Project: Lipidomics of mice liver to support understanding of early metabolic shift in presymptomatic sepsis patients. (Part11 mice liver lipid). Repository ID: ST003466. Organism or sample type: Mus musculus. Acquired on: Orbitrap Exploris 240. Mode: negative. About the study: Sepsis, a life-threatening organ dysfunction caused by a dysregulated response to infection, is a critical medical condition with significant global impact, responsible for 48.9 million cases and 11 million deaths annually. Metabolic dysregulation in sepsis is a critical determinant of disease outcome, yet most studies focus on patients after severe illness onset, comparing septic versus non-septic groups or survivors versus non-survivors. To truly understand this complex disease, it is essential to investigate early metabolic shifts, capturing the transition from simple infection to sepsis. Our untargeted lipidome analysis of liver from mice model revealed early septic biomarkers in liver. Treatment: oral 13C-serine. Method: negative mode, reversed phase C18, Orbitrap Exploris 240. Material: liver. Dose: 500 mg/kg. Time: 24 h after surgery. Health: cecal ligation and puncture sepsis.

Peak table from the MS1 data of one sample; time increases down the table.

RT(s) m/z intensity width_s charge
458 599.096 1.4e5 3 -
458 344.135 5.8e4 18 -
459 565.281 1.4e5 12 -
459 874.559 9.6e4 6 -
459 876.574 1.5e5 10 1
459 417.207 8.6e4 14 -
460 465.247 1.5e5 13 -
460 836.544 9.5e4 9 -
460 939.480 6.9e4 7 -
461 607.328 3.3e5 12 1
461 936.538 2.6e5 16 1
461 949.504 1.1e5 9 -
461 837.545 8.9e4 4 -
461 953.489 7.6e4 4 -
461 1057.479 7.2e4 7 -
461 1022.496 6.6e4 8 -
461 871.495 6.3e4 4 -
461 861.521 1.8e5 8 -
461 1069.498 1.5e5 9 -
461 318.023 6.3e4 21 -
461 894.546 6.0e4 7 -
461 793.169 5.9e4 4 -
462 922.493 2.5e5 11 1
462 1062.476 2.5e5 8 1
462 954.509 1.7e5 9 -
462 1130.461 1.4e5 12 1
462 1016.482 1.2e5 16 1
462 1006.459 1.0e5 7 -
462 1061.474 9.8e4 8 -
462 1058.469 9.4e4 5 -
462 873.160 9.1e4 6 1
462 347.020 8.2e4 13 -
462 985.530 8.1e4 8 1
462 903.113 6.9e4 3 -
462 940.475 6.1e4 16 -
462 241.946 6.0e4 7 -
463 231.932 2.2e5 18 -
463 990.481 1.6e5 8 1
463 1006.523 1.4e5 9 -
463 239.903 1.4e5 5 -
